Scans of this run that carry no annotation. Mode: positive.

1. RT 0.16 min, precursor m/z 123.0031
• 123.0040 / 100
• 95.0069 / 42
• 108.9413 / 25
• 104.9765 / 15
• 105.0027 / 13
• 104.9627 / 9
• 102.9674 / 8
• 94.9568 / 7
• 75.0042 / 6
• 113.0209 / 5
• 76.9971 / 4
• 90.9791 / 4
• 84.9586 / 4
• 86.9925 / 4
• 113.9626 / 3
• 90.9001 / 2
• 95.0334 / 2

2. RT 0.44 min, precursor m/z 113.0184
• 95.0080 / 100
• 113.0188 / 66
• 84.9601 / 31
• 98.9754 / 12
• 89.9684 / 12
• 68.9802 / 5
• 95.0503 / 5
• 84.9954 / 5
• 94.9729 / 5
• 76.9970 / 4
• 105.0048 / 3
• 92.9882 / 2

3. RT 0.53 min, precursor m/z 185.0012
• 136.9837 / 100
• 148.9505 / 68
• 120.9531 / 44
• 152.9025 / 30
• 138.9629 / 28
• 166.9379 / 27
• 152.9783 / 26
• 166.9638 / 24
• 116.9340 / 20
• 118.9280 / 20
• 182.9057 / 19
• 88.9528 / 18
• 84.9594 / 18
• 98.9859 / 16
• 83.0221 / 14
• 154.9905 / 14
• 122.9756 / 12
• 156.8892 / 12
• 140.8919 / 11
• 56.9634 / 11
• 124.9721 / 10
• 170.9761 / 10

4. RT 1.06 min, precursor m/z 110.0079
• 110.0099 / 100
• 65.9697 / 15

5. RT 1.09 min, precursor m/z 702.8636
• 226.9507 / 100
• 362.9277 / 35
• 158.9631 / 15
• 430.9141 / 12
• 294.9362 / 7
• 90.9784 / 6
• 498.8972 / 4
• 566.8828 / 4

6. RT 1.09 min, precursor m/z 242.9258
• 106.9498 / 100
• 90.9756 / 23
• 107.2567 / 9

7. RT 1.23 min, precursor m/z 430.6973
• 430.6976 / 100
• 314.7786 / 18
• 372.7354 / 13
• 80.9475 / 10
• 198.8627 / 4
• 256.8174 / 4
• 196.8646 / 3
• 312.7777 / 2
• 373.0898 / 1

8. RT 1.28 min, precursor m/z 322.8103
• 322.8115 / 100
• 284.8876 / 78
• 284.8414 / 31
• 196.8643 / 23
• 205.0591 / 22
• 254.8250 / 20
• 262.8542 / 18
• 206.8958 / 13
• 203.0512 / 12
• 285.2802 / 12
• 246.8624 / 11
• 142.9443 / 10
• 142.0480 / 9
• 285.1225 / 9
• 264.8470 / 8
• 285.3455 / 7
• 80.9462 / 6
• 254.8436 / 6
• 263.0066 / 5
• 285.7619 / 5
• 286.8908 / 3
• 163.2093 / 2

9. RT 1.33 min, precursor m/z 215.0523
• 215.0517 / 100
• 96.9204 / 95
• 98.9177 / 67
• 178.9412 / 64
• 84.9176 / 11
• 179.0108 / 5

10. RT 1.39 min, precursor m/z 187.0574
• 57.0334 / 100
• 168.9445 / 91
• 118.9159 / 51
• 187.0560 / 36
• 94.0641 / 35
• 122.9795 / 24
• 106.0528 / 8

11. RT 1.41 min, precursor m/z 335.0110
• 237.0333 / 100
• 142.9480 / 78
• 180.9044 / 32
• 124.9355 / 7
• 240.8580 / 6
• 104.9921 / 6
• 97.0294 / 5
• 238.8544 / 4
• 289.1328 / 3
• 219.0232 / 3
• 131.0064 / 3
• 173.0367 / 3
• 80.9467 / 3
• 185.0390 / 3
• 222.8871 / 2
• 158.9206 / 2

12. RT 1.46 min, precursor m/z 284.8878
• 284.8875 / 100
• 164.9331 / 20
• 266.8762 / 8
• 187.0571 / 6
• 266.9917 / 6
• 159.0280 / 5
• 57.0679 / 4
• 251.3065 / 4
• 165.0480 / 2
• 246.8676 / 2
• 252.8441 / 1

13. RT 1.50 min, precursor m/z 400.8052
• 400.8045 / 100
• 364.8282 / 51
• 354.7500 / 13
• 282.8446 / 11
• 164.9241 / 10
• 362.7856 / 8
• 342.8043 / 8
• 364.8794 / 6
• 362.9037 / 5
• 340.7967 / 4
• 280.1093 / 4
• 364.7763 / 3
• 364.9456 / 2
• 354.7936 / 2
• 365.3889 / 2
• 342.8372 / 2

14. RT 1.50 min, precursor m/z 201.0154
• 164.9297 / 100
• 201.0165 / 63
• 80.9479 / 14
• 82.9451 / 9
• 142.9496 / 8
• 182.9334 / 5

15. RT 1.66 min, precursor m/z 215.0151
• 56.9642 / 100
• 82.9436 / 31
• 141.0683 / 31
• 76.0393 / 26
• 136.9296 / 24
• 98.9174 / 18
• 177.9967 / 16
• 118.0836 / 12
• 96.9513 / 4
• 56.9933 / 4

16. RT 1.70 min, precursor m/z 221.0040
• 62.9817 / 100
• 88.9986 / 84
• 127.0548 / 77
• 116.9915 / 60
• 160.9847 / 58
• 128.9910 / 52
• 172.9821 / 35
• 100.1162 / 21
• 132.9884 / 20
• 83.0074 / 14
• 118.9729 / 8
• 117.0173 / 4

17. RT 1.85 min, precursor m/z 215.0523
• 215.0521 / 100
• 96.9219 / 13
• 196.8372 / 6
• 156.9446 / 6
• 182.9360 / 5
• 196.9686 / 3
• 57.9849 / 2
• 197.8182 / 1
• 196.8852 / 1

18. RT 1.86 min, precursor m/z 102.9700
• 84.9598 / 100
• 102.9700 / 21
• 75.0026 / 4
• 58.0064 / 4

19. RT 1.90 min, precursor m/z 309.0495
• 173.0113 / 100
• 128.9857 / 75
• 135.0027 / 22
• 219.0178 / 18
• 100.9914 / 13
• 145.0167 / 12
• 201.0080 / 10
• 174.9929 / 9
• 218.9299 / 8
• 210.9848 / 5
• 164.9789 / 5
• 180.8915 / 3
• 190.9603 / 3
• 156.9793 / 2

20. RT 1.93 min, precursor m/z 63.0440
• 62.9635 / 100
• 62.9787 / 26
• 63.0423 / 19
• 63.0027 / 2
• 63.0831 / 1

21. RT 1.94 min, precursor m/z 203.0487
• 113.0202 / 100
• 139.0241 / 53
• 85.0129 / 30
• 94.9965 / 21
• 85.0271 / 20
• 121.0101 / 17
• 135.0225 / 14
• 167.0185 / 12
• 157.0341 / 12
• 135.0028 / 10
• 123.0018 / 8
• 127.0072 / 7
• 129.0399 / 6
• 145.0490 / 6
• 112.9704 / 4
• 139.0585 / 2

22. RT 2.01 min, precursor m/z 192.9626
• 174.9910 / 100
• 192.9628 / 67
• 135.0026 / 46
• 161.0019 / 27
• 80.9479 / 14
• 157.0101 / 8
• 103.0001 / 6
• 128.9825 / 5
• 147.0297 / 4

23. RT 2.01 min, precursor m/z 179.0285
• 101.0025 / 100
• 133.0234 / 69
• 62.9820 / 24
• 135.0062 / 13
• 142.9929 / 8
• 134.0976 / 6
• 57.0166 / 6
• 104.9847 / 5
• 95.0842 / 5
• 161.0154 / 4

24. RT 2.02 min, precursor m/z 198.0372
• 156.0055 / 100
• 82.9438 / 71
• 151.9989 / 65
• 150.9816 / 36

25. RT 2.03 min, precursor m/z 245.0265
• 245.0274 / 100
• 226.9596 / 20
• 201.0381 / 5
• 155.0298 / 4
• 239.0249 / 3
• 198.9734 / 2
• 108.0793 / 2
• 228.0847 / 1
• 147.0241 / 1
• 201.9600 / 1

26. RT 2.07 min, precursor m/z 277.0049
• 142.9477 / 100
• 179.0289 / 68
• 133.0224 / 32
• 180.0275 / 24
• 124.9370 / 20
• 192.9772 / 19
• 161.0172 / 15
• 258.9806 / 13
• 203.0784 / 12
• 249.0722 / 11
• 168.9771 / 10
• 140.9244 / 9
• 150.9646 / 9
• 240.9740 / 9
• 205.0266 / 7
• 82.9438 / 7
• 240.9928 / 7
• 71.0495 / 6
• 240.8760 / 5
• 157.0439 / 5
• 211.0028 / 4
• 179.9745 / 4

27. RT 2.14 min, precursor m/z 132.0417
• 132.0418 / 100
• 123.0216 / 10
• 74.0010 / 8
• 101.9402 / 6
• 87.0091 / 5
• 129.9301 / 4
• 100.9293 / 3
• 55.0151 / 3
• 123.0631 / 1

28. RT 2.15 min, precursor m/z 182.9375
• 182.9370 / 100
• 136.9307 / 98
• 164.9615 / 38
• 128.9819 / 22
• 164.9423 / 17
• 173.9738 / 17
• 100.9886 / 9
• 178.8948 / 6
• 136.9624 / 6
• 154.9420 / 6
• 118.9160 / 4
• 132.8871 / 2

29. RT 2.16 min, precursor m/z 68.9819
• 68.9964 / 100
• 69.3535 / 14
• 69.1936 / 12

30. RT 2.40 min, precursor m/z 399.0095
• 206.9825 / 100
• 186.9918 / 38
• 293.0195 / 32
• 124.9907 / 31
• 267.0030 / 25
• 381.0257 / 12
• 319.0030 / 12
• 168.9821 / 10
• 352.9158 / 9
• 144.0057 / 9
• 309.0455 / 9
• 269.9611 / 8
• 96.9936 / 8
• 194.9604 / 7
• 292.9583 / 7
• 140.9852 / 7
• 294.9966 / 6
• 265.0284 / 5
• 317.0525 / 4
• 276.9866 / 4
• 334.8938 / 4
• 362.8977 / 4

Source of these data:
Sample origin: Mus musculus
Instrument: 6545 Q-TOF LC/MS
Preparation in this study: BALF extracted with chloroform-methanol-water (1:3:1); Agilent 6545 Q-TOF, Poroshell 120 SB-C18 reversed-phase column, positive ESI mode, MS1 threshold 1E4, MS2 1E3.
Run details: health: ARDS; extract: chloroform-methanol-water (1:3:1); latitude and longitude as deposited: 40.00 N, 83.02 W; material: bronchoalveolar lavage fluid; treatment: ARDS, engineered EVs (IL10)
Study: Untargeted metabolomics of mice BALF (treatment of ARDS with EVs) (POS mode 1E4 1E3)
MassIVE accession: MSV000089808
